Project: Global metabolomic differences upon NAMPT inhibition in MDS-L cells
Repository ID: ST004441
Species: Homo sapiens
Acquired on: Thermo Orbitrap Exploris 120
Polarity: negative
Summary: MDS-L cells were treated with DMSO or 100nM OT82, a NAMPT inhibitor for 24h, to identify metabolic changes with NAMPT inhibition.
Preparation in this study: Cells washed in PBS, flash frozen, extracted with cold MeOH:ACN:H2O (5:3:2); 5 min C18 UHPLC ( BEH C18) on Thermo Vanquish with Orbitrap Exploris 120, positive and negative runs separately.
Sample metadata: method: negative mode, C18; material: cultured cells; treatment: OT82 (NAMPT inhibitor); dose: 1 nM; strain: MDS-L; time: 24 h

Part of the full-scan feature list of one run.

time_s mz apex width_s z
174 288.778 3.4e4 3 -
174 122.025 3.1e4 2 -
174 116.964 4.3e4 7 -
174 145.039 2.9e4 3 -
175 217.072 6.8e4 5 -
175 101.934 3.5e4 11 -
175 677.449 3.3e4 2 -
175 246.107 3.0e4 3 -
175 241.072 9.7e4 3 -
175 365.343 8.6e4 4 -
175 143.035 7.4e4 6 -
175 240.081 4.9e4 28 -
175 117.019 4.3e4 25 -
175 248.973 3.6e4 8 -
175 320.190 3.5e4 4 -
175 340.000 3.4e4 2 -
175 285.134 4.1e4 10 -
175 134.047 4.0e4 5 -
175 187.134 3.5e4 6 -
175 888.567 3.3e4 3 -
175 207.051 3.0e4 2 -
175 381.337 8.2e4 3 -
175 184.916 5.9e4 11 -
175 343.268 5.0e4 3 -
175 289.129 4.7e4 18 -
175 122.024 3.8e4 8 -
175 393.312 3.6e4 3 -
175 269.212 3.4e4 1 -
175 82.029 3.2e4 4 -
175 239.092 3.0e4 3 -
176 241.108 9.0e4 6 -
176 149.061 6.5e4 12 -
176 538.377 4.5e4 2 -
176 121.944 4.4e4 17 -
176 313.129 4.4e4 4 -
176 671.297 4.3e4 8 -
176 249.153 4.1e4 16 -
176 73.030 4.0e4 15 -
176 501.398 3.9e4 12 -
176 211.988 3.2e4 4 -
176 115.950 3.0e4 2 -
176 361.278 2.9e4 4 -
176 189.077 2.9e4 5 -
176 211.060 2.9e4 9 -
176 305.249 1.7e5 2 1
176 367.270 7.2e4 14 -
176 580.360 5.2e4 2 -
176 297.243 5.1e4 2 -
176 237.099 3.7e4 5 -
176 127.077 3.5e4 2 -
176 868.607 3.4e4 8 -
176 210.044 3.2e4 1 -
176 143.991 1.3e5 17 -
176 317.161 4.6e4 5 -
176 136.991 4.1e4 26 -
176 302.073 3.4e4 2 -
176 158.912 3.1e4 4 -
176 95.025 3.0e4 5 -
176 171.048 3.0e4 5 -
176 366.346 3.0e4 2 -
177 521.397 4.8e4 2 -
177 135.043 4.1e4 18 -
177 677.449 3.4e4 2 -
177 117.020 3.0e4 1 -
177 160.868 5.0e4 6 -
177 185.045 4.6e4 6 -
177 116.904 4.0e4 7 -
177 222.125 3.6e4 2 -
177 138.020 3.5e4 5 -
177 225.113 3.2e4 2 -
177 116.946 2.9e4 6 -
177 331.264 2.4e5 2 1
177 272.971 4.3e4 2 -
177 113.024 4.2e4 9 -
177 201.041 3.4e4 6 -
177 116.913 3.4e4 3 -
177 515.282 3.2e4 2 -
177 112.999 2.9e4 2 -
177 249.985 5.4e4 10 -
177 199.170 4.0e4 6 -
177 220.968 3.9e4 4 -
177 166.023 3.3e4 3 -
177 181.014 3.3e4 2 -
178 242.176 4.0e4 6 -
178 116.948 3.9e4 3 -
178 145.087 3.2e4 2 -
178 156.991 6.8e4 4 -
178 269.103 4.2e4 7 -
178 269.212 3.3e4 5 -
178 597.529 1.3e5 3 1
178 171.030 4.1e4 2 -
178 98.025 3.9e4 11 -
178 257.176 3.9e4 7 -
178 202.970 3.5e4 3 -
178 598.370 3.3e4 2 -
178 678.552 4.8e4 15 -
178 185.045 4.1e4 4 -
178 679.547 4.0e4 3 -
178 248.973 3.9e4 8 -
178 412.299 3.1e4 2 -
